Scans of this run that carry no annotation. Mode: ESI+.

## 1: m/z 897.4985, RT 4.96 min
#m/z,relative abundance
101.072,16
129.103,46
136.076,22
142.099,17
169.108,15
183.146,14
240.092,23
240.133,15
242.144,16
258.104,15
317.210,20
362.204,16
371.220,15
722.829,16
760.353,15
822.468,29
894.502,22
897.498,100

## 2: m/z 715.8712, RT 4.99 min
#m/z,relative abundance
129.064,22
129.099,22
141.102,18
157.132,100
172.070,41
183.144,22
185.127,45
226.080,25
229.093,16
243.105,53
311.167,19
314.141,44
356.191,27
379.189,18
427.223,21
623.805,16
677.366,17
715.868,16

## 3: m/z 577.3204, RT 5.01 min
#m/z,relative abundance
84.082,20
120.080,24
129.102,100
130.049,25
147.075,26
183.148,21
185.164,61
187.107,46
200.139,16
207.111,17
215.101,22
276.170,18
284.123,26
326.171,32
358.171,26
491.259,17
570.323,61
571.322,23

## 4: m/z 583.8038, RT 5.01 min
#m/z,relative abundance
123.043,13
129.103,5
165.053,10
221.107,5
222.112,100
223.115,15
236.128,6
293.185,18
294.189,3
347.177,7
382.714,7
383.215,8
457.730,9
458.229,10
472.244,3
493.271,4
501.779,4
583.803,58

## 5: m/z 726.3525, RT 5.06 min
#m/z,relative abundance
129.100,96
130.048,31
147.074,67
185.162,65
187.104,24
213.156,36
325.674,24
326.169,28
334.185,29
358.164,23
376.732,45
448.240,35
502.290,29
570.314,100
571.316,32
590.320,26
649.355,28
683.325,32

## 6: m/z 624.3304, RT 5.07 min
#m/z,relative abundance
136.073,5
331.946,3
393.965,4
415.966,4
455.982,3
475.987,4
477.982,6
539.999,14
540.998,4
558.007,6
622.019,100

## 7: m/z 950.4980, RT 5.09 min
#m/z,relative abundance
147.044,14
157.096,14
177.053,100
197.089,24
215.104,29
268.126,26
286.140,25
301.067,19
331.082,27
339.104,15
369.174,21
452.210,31
470.220,60
485.162,29
583.303,26
584.302,16
947.478,15
950.497,76

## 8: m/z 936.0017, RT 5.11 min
#m/z,relative abundance
177.054,20
197.093,15
215.102,25
244.128,15
249.117,21
260.202,18
268.127,35
286.139,56
317.066,13
327.162,15
357.177,37
358.177,18
440.211,63
458.227,21
553.300,31
554.295,14
601.368,13
935.998,100

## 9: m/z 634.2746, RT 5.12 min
#m/z,relative abundance
145.027,7
177.054,100
201.054,14
222.113,4
256.060,3
291.066,10
298.107,5
315.134,7
323.091,79
324.092,18
325.093,4
357.141,5
422.157,5
439.183,7
453.200,6
474.259,9
481.194,11
486.152,10

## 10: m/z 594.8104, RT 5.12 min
#m/z,relative abundance
102.054,31
120.080,67
129.102,33
136.074,36
141.101,39
145.030,38
155.081,41
177.053,51
183.150,36
199.111,34
201.124,26
247.139,24
264.146,31
323.095,24
325.106,60
351.083,100
352.091,39
539.252,28

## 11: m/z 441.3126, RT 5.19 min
#m/z,relative abundance
86.098,16
116.072,30
185.167,100
186.170,9
213.162,50
214.165,6
229.157,27

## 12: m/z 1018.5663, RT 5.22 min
#m/z,relative abundance
199.107,24
204.094,29
246.183,25
282.145,29
513.271,23
569.333,30
584.306,30
693.355,29
694.363,79
694.862,64
782.438,32
853.474,35
883.469,51
883.980,44
884.466,23
915.492,36
916.492,25
1018.566,100

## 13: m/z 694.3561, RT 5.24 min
#m/z,relative abundance
123.045,5
165.054,4
221.128,4
222.112,100
223.115,11
293.185,27
294.189,5
457.730,6
458.233,5
493.267,7
493.768,5
531.315,4
694.355,91

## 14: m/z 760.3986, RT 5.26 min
#m/z,relative abundance
86.095,19
129.103,19
136.075,57
183.113,19
197.128,28
201.123,78
229.115,18
253.118,15
346.711,25
446.733,100
447.236,40
449.236,25
470.275,15
489.274,26
503.275,41
583.351,18
610.338,15
757.392,15

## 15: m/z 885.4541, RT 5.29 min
#m/z,relative abundance
129.101,21
183.149,13
186.121,15
211.142,17
300.117,16
371.153,14
425.237,10
454.186,13
472.199,12
561.279,12
567.271,13
585.282,18
762.391,15
828.911,12
829.418,11
882.475,62
883.481,53
885.453,100

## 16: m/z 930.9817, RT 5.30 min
#m/z,relative abundance
120.080,17
129.099,14
136.075,15
212.100,15
219.130,15
245.126,12
281.124,14
299.132,19
317.064,11
380.189,18
398.198,13
616.325,34
617.326,14
922.459,13
928.537,10
928.971,14
929.469,12
930.982,100

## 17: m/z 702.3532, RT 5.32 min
#m/z,relative abundance
129.100,63
130.049,31
147.075,52
183.147,66
185.052,33
202.079,19
211.140,22
230.074,81
246.141,19
276.167,18
298.136,19
326.166,100
327.124,27
327.169,19
502.293,26
555.232,17
587.817,30
588.318,25

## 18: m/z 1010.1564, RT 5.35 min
#m/z,relative abundance
110.070,100
120.079,13
130.061,21
155.080,16
159.089,36
175.107,11
181.107,53
209.100,70
210.100,12
261.123,15
306.116,19
324.126,63
360.182,11
421.181,11
966.380,17
967.131,11
1005.634,12
1010.152,89

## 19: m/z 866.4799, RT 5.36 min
#m/z,relative abundance
120.079,10
159.088,12
163.061,16
173.122,9
181.147,9
199.165,12
200.132,17
213.150,9
222.112,9
226.154,9
244.132,10
249.089,9
326.160,12
636.825,9
702.321,10
864.441,19
864.948,11
866.481,100

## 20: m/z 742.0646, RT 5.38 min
#m/z,relative abundance
129.102,7
157.096,6
169.131,10
183.148,10
197.127,8
254.160,7
274.102,6
300.117,13
371.154,10
425.236,9
454.191,8
472.200,7
472.284,100
473.287,28
704.034,7
704.368,12
704.704,6
742.064,23

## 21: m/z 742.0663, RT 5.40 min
#m/z,relative abundance
129.101,14
169.133,12
183.146,9
185.092,7
186.124,10
197.126,14
203.065,12
211.143,12
254.157,10
300.118,17
371.156,9
425.238,12
472.201,8
472.285,100
473.290,33
704.366,9
704.700,7
742.061,8

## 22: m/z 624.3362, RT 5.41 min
#m/z,relative abundance
120.081,21
129.102,17
166.086,46
183.148,9
185.164,25
187.107,16
207.112,15
213.158,9
253.117,50
254.119,7
326.171,23
341.143,8
358.170,9
448.244,11
456.279,8
540.003,16
570.322,18
622.026,100

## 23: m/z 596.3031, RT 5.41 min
#m/z,relative abundance
120.079,33
129.102,46
130.060,23
136.073,56
137.079,31
159.074,35
165.053,36
183.078,30
195.097,26
198.124,25
201.122,34
207.106,30
211.108,28
221.094,23
235.141,100
249.158,23
263.140,30
594.394,46

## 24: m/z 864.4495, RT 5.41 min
#m/z,relative abundance
110.071,36
185.165,74
199.109,19
213.160,100
227.101,51
326.169,26
326.238,24
340.184,22
556.320,22
563.212,22
701.830,81
702.331,60
702.832,33
758.378,33
758.872,28
759.379,19
862.456,48
864.456,52

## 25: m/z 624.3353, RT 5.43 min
#m/z,relative abundance
120.080,5
129.102,4
166.085,11
185.163,5
187.106,3
207.111,4
253.116,8
326.169,3
393.966,4
413.974,3
415.968,3
455.983,3
475.991,4
477.987,5
540.003,14
558.014,5
622.024,100

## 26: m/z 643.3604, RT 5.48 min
#m/z,relative abundance
86.096,26
120.079,35
129.101,100
147.074,35
157.131,60
159.088,30
169.096,19
185.126,53
186.128,19
200.138,25
201.118,31
228.170,18
229.115,20
276.128,24
276.168,25
298.208,37
326.171,23
502.292,22

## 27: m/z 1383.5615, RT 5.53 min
#m/z,relative abundance
221.104,24
237.097,17
249.098,88
250.105,23
263.141,15
288.124,15
292.143,15
320.133,42
435.163,100
436.166,21
754.611,14
1358.214,18
1358.870,16
1377.023,17
1377.235,14
1377.547,14
1377.883,17
1383.559,93

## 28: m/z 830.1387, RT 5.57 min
#m/z,relative abundance
110.072,16
120.080,37
129.102,12
130.064,32
136.074,29
159.091,46
170.060,13
176.080,18
183.148,16
221.102,69
222.110,14
233.129,10
249.098,100
250.103,14
318.145,13
320.136,29
435.162,68
436.164,21

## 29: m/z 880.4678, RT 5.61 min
#m/z,relative abundance
129.101,3
133.059,2
136.073,2
159.090,2
169.094,2
200.138,2
230.113,2
247.098,2
259.095,2
260.137,2
263.149,2
345.173,2
357.208,2
590.303,2
876.465,2
877.473,6
878.458,4
880.468,100

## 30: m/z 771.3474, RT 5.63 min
#m/z,relative abundance
159.091,75
160.095,17
170.061,24
171.091,27
181.096,20
187.086,21
204.112,26
209.091,25
215.082,36
287.139,19
314.150,47
316.164,25
359.168,20
360.155,100
361.158,20
395.170,56
396.172,18
771.343,18

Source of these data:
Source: Solanum tuberosum
Instrument: maXis Impact
Flesh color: White
Strain: Russet Burbank
Material: potato tuber
Method: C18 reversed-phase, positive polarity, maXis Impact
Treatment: Steamed
Dataset: Potato Metabolites - C18-LC-MS/MS - Positive Polarity
MassIVE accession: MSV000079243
